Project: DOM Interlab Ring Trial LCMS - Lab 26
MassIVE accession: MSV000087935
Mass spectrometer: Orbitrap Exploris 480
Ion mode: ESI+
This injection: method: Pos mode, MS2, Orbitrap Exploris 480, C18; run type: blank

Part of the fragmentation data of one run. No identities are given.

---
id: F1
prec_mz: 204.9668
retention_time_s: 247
mz: [48.0200,58.9052,114.9714,152.0806,152.1309,159.1171,163.1119,165.9492,194.9823,202.0777,203.0850]
rel_int: [3,3,4,3,4,5,4,3,3,100,23]

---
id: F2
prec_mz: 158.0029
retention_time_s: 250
mz: [78.9969,97.0075,106.9919,125.0025,130.0079,148.0184,158.0028]
rel_int: [4,11,33,100,3,11,12]

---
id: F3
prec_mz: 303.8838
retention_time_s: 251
mz: [151.9515,166.1559,202.0777,203.0845,208.8832,226.8939,249.9098,255.1962,280.8677]
rel_int: [3,3,100,22,22,36,4,3,19]

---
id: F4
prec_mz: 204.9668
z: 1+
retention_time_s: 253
mz: [48.9395,66.0849,76.0693,138.0166,138.0336,153.0837,153.1175,159.1172,163.1116,202.0777,203.0841]
rel_int: [3,3,3,3,4,5,4,3,4,100,19]

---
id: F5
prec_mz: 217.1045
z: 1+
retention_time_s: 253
mz: [80.9479,96.0396,107.8768,138.0711,152.9582,152.9839,173.0809,185.8260,202.0777,203.0844,217.1047]
rel_int: [4,3,3,3,3,3,4,3,79,15,100]

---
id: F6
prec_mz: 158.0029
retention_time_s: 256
mz: [78.9971,97.0076,106.9919,125.0025,130.0078,148.0185,158.0029]
rel_int: [3,12,33,100,4,12,10]

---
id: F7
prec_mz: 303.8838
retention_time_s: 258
mz: [129.1110,202.0777,203.0844,208.8832,226.8936,254.9367,280.8678,303.8854]
rel_int: [3,100,17,15,31,2,23,3]

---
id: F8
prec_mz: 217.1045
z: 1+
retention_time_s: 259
mz: [202.0777,203.0858,217.1047]
rel_int: [95,19,100]

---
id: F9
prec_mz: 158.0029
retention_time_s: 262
mz: [78.9970,97.0076,106.9919,125.0025,130.0078,148.0185,158.0030]
rel_int: [4,11,29,100,4,10,11]

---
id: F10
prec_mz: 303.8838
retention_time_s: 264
mz: [118.1594,202.0777,203.0855,208.8830,226.8935,280.8674,303.8839]
rel_int: [3,100,20,29,42,27,5]

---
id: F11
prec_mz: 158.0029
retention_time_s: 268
mz: [78.9969,97.0076,106.9919,125.0025,130.0080,148.0185,158.0028]
rel_int: [4,11,31,100,4,10,10]

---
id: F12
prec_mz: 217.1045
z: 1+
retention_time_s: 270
mz: [129.8599,139.9456,159.1160,183.0760,186.0453,202.0777,203.0823,217.1047]
rel_int: [3,2,2,2,2,94,21,100]

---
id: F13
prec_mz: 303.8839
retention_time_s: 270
mz: [190.8723,202.0777,203.0854,208.8827,226.8936,249.9096,280.8682,303.8838]
rel_int: [2,100,22,18,26,3,18,3]

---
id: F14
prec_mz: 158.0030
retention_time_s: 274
mz: [78.9970,97.0076,102.0219,106.9920,120.0324,121.0648,125.0026,130.0081,148.0185,149.0598,158.0029]
rel_int: [3,11,2,31,3,5,100,4,11,5,11]

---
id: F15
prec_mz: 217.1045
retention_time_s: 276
mz: [80.9481,87.9627,121.0649,134.1388,189.2043,202.0777,203.0855,217.1049]
rel_int: [3,3,3,3,3,87,17,100]

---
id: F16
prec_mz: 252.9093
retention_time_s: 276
mz: [95.0857,119.0966,121.9662,123.0698,126.8666,144.9824,155.9755,175.1122,185.9040,193.1222,195.1004,202.0777,203.0841,229.8932,252.9093]
rel_int: [6,4,24,4,9,6,4,4,17,4,8,100,21,28,8]

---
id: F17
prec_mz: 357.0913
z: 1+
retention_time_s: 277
mz: [50.0638,64.0241,81.8957,101.0079,133.1434,141.8477,200.0745,202.0777,203.0839,211.0545,243.2217,275.2975,297.0695,327.0817]
rel_int: [2,2,2,2,2,2,2,100,16,4,2,3,12,3]

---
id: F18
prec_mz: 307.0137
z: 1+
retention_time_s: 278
mz: [105.0975,152.9444,179.9867,191.9871,192.0042,202.0777,203.0843,209.9981,237.9925,256.0027]
rel_int: [2,3,12,7,3,100,19,5,20,11]

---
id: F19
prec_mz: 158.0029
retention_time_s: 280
mz: [78.9970,97.0075,106.9919,125.0025,130.0080,148.0185,158.0029]
rel_int: [4,10,31,100,4,12,11]

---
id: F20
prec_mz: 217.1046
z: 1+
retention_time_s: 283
mz: [67.9937,202.0257,202.0777,203.0826,217.1046]
rel_int: [3,3,77,15,100]

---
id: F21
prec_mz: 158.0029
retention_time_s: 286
mz: [78.9968,97.0076,106.9919,125.0025,130.0079,148.0184,158.0027]
rel_int: [3,10,30,100,5,11,11]

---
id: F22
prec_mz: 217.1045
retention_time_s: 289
mz: [102.8558,185.9817,202.0777,203.0860,217.1047]
rel_int: [2,3,100,19,80]

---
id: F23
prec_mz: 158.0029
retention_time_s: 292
mz: [78.9969,97.0076,106.9919,125.0025,130.0080,148.0184,152.9975,158.0028]
rel_int: [4,12,34,100,4,12,2,10]

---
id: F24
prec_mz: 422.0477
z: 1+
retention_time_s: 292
mz: [101.9410,108.0444,156.0114,202.0777,203.0836,235.0172,249.0328,267.0435,340.3607,422.0478]
rel_int: [3,4,12,100,18,10,13,49,3,22]

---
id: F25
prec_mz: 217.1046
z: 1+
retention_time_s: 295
mz: [64.8985,72.9348,202.0777,203.0815,217.1048]
rel_int: [2,3,91,17,100]

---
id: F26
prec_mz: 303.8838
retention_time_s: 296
mz: [84.9475,121.0104,125.9429,162.1976,202.0777,203.0842,208.8831,215.8698,226.8937,243.8686,252.8727,280.8674,284.0110,303.8837]
rel_int: [3,3,3,3,100,26,16,3,21,5,4,16,3,7]

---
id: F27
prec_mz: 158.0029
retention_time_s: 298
mz: [78.9969,97.0076,106.9919,125.0025,130.0079,148.0186,158.0029]
rel_int: [3,11,33,100,4,12,10]

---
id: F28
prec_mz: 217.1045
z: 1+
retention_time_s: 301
mz: [140.9867,152.9883,155.0702,202.0777,203.0852,217.1046]
rel_int: [4,3,3,84,18,100]

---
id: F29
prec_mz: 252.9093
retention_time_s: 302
mz: [61.9554,74.9921,111.0029,121.9662,123.0410,123.0808,126.8664,135.0805,137.0597,144.9824,153.0923,153.1455,185.9039,193.1226,195.1002,202.0777,203.0843,229.8939,235.1325,235.1679,252.9099]
rel_int: [3,3,4,22,4,5,4,3,4,9,4,4,14,7,4,100,19,22,5,3,4]

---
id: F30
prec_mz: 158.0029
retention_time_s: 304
mz: [78.9970,97.0076,106.9919,125.0025,130.0079,148.0185,158.0028]
rel_int: [3,10,31,100,4,15,12]

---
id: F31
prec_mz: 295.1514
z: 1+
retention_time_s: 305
mz: [57.0602,121.0296,123.0419,123.9415,181.0833,195.0416,202.0777,203.0831,237.1104,295.1514]
rel_int: [2,3,8,3,6,3,100,15,7,29]

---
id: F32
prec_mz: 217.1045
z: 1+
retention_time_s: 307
mz: [63.0767,202.0777,203.0806,210.0790,217.1046]
rel_int: [3,91,13,3,100]

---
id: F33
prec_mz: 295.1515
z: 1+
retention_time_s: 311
mz: [121.9435,123.0416,153.0829,153.1040,153.1454,153.1558,156.1569,181.0836,202.0777,203.0844,208.0086,235.1307,237.1098,239.8877,249.1511,257.3210,295.1516]
rel_int: [3,12,3,3,3,3,3,13,100,16,3,4,7,3,3,3,59]

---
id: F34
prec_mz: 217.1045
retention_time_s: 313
mz: [80.9479,109.9695,129.0698,140.9875,141.9593,168.1542,202.0777,202.2352,203.0829,217.1048]
rel_int: [3,2,2,3,3,2,96,3,16,100]

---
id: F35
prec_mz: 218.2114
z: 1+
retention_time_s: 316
mz: [96.9689,114.9712,151.2004,200.2012,202.0777,203.0836,218.2115]
rel_int: [3,3,3,5,100,16,69]

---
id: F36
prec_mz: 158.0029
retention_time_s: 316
mz: [78.9971,97.0076,106.9919,125.0025,130.0078,148.0185,158.0029]
rel_int: [4,11,30,100,4,12,11]

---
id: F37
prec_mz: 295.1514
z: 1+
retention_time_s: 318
mz: [123.0418,133.1021,134.1041,137.0570,181.0836,201.8543,202.0777,203.0822,207.0996,221.1149,227.2175,237.1095,273.7031,295.1514]
rel_int: [11,3,3,3,11,2,100,21,3,3,3,5,3,44]

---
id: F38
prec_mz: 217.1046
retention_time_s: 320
mz: [59.0886,106.1430,137.0586,189.1277,199.1527,202.0777,203.0818,217.1047]
rel_int: [2,3,2,2,6,100,17,78]

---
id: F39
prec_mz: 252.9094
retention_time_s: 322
mz: [57.9743,93.0699,95.0855,102.1067,119.0853,121.9662,123.0415,123.0808,126.8665,144.9821,146.8096,165.0901,185.9038,193.1221,195.1011,202.0777,203.0850,206.8779,229.8933,235.1331,252.9104]
rel_int: [4,4,4,3,4,22,6,4,11,5,3,5,14,4,6,100,20,5,22,3,7]

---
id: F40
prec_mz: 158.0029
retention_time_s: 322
mz: [78.9970,97.0075,106.9919,125.0025,130.0080,148.0185,158.0027]
rel_int: [4,11,35,100,5,13,11]

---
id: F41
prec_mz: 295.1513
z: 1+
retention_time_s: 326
mz: [55.0322,68.0100,81.8925,123.0416,168.1440,181.0836,195.0992,202.0777,203.0843,203.1425,233.8386,235.1310,237.1103,295.1512]
rel_int: [3,2,2,6,2,6,3,100,18,3,2,5,6,35]

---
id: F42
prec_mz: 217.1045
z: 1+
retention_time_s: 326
mz: [52.0520,65.9078,98.0123,117.0797,126.0186,202.0777,203.0833,205.2234,217.1047]
rel_int: [2,2,2,2,3,100,17,2,90]

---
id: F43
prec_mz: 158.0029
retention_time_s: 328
mz: [78.9969,97.0076,106.9919,125.0025,130.0079,148.0184,158.0029]
rel_int: [3,11,32,100,6,13,12]

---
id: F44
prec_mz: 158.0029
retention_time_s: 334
mz: [78.9969,97.0076,106.9919,125.0025,130.0079,148.0185,158.0028]
rel_int: [3,11,33,100,4,15,11]

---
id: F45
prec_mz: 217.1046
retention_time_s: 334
mz: [173.0813,199.1118,202.0777,203.0844,217.1047]
rel_int: [3,5,100,19,100]

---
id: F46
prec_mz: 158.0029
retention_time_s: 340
mz: [78.9971,97.0076,106.9919,125.0025,130.0080,148.0186,158.0029]
rel_int: [4,12,30,100,8,14,12]

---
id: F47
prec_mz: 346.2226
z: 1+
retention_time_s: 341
mz: [57.0480,84.8887,202.0777,203.0820,346.2216]
rel_int: [3,3,100,19,4]

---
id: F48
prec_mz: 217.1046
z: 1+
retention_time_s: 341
mz: [65.0859,65.9148,93.8871,114.9714,157.1006,199.2502,202.0777,203.0829,217.1047]
rel_int: [3,2,3,3,2,2,91,20,100]

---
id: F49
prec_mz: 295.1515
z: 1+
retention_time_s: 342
mz: [55.9210,123.0419,123.0806,168.8342,202.0777,203.0826,203.1047,235.1323,237.1094,295.1518]
rel_int: [3,3,7,3,100,20,3,5,9,47]

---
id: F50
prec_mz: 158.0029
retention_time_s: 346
mz: [78.9969,97.0075,106.9919,125.0025,130.0080,148.0185,158.0028]
rel_int: [3,11,33,100,5,14,10]

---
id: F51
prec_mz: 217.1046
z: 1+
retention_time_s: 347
mz: [142.0388,153.0203,157.1017,173.0815,202.0777,203.0850,217.1048]
rel_int: [2,2,3,3,73,14,100]

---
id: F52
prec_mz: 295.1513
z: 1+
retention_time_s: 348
mz: [80.0525,123.0419,123.0806,177.0890,177.1282,181.0837,195.1005,202.0777,203.0851,208.8790,219.0568,221.1149,235.1308,237.1103,254.2688,263.1244,295.1510]
rel_int: [3,7,5,5,3,5,3,100,18,4,4,10,6,7,3,5,60]

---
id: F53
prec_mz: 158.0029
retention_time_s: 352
mz: [78.9969,97.0076,106.9919,125.0025,130.0080,148.0185,158.0029]
rel_int: [5,10,34,100,5,14,12]

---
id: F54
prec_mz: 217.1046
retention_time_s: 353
mz: [49.9836,56.9034,111.0441,121.1014,202.0777,203.0838,217.1047]
rel_int: [2,2,3,2,87,16,100]

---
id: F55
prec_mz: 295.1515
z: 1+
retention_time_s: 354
mz: [53.9148,123.0416,123.0802,125.0600,179.1047,181.0843,202.0777,203.0849,208.8160,223.0938,235.1303,237.1098,295.1513]
rel_int: [4,14,5,4,7,4,100,15,3,4,6,10,66]

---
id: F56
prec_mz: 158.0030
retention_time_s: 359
mz: [78.9971,97.0076,106.9919,125.0025,130.0079,148.0185,158.0029]
rel_int: [3,11,33,100,6,14,12]

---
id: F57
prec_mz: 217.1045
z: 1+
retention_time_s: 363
mz: [55.0238,58.0153,91.0234,108.0723,151.9023,199.1123,202.0777,203.0851,217.1048]
rel_int: [2,2,2,2,2,3,81,15,100]

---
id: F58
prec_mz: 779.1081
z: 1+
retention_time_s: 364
mz: [108.1394,178.7856,202.0777,203.0840,235.0536,260.1885,630.2348,748.5289,779.1091]
rel_int: [3,3,100,19,11,3,3,3,10]

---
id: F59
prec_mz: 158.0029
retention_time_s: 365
mz: [97.0075,106.9919,125.0025,130.0080,148.0186,158.0029]
rel_int: [12,17,100,5,17,9]

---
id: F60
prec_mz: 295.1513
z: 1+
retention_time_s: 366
mz: [56.0204,69.9342,96.0339,103.0588,123.0417,123.0805,177.0886,179.1047,181.0837,202.0777,203.0814,235.1309,237.1099,295.1516]
rel_int: [3,3,3,3,12,5,4,6,3,100,19,5,9,55]
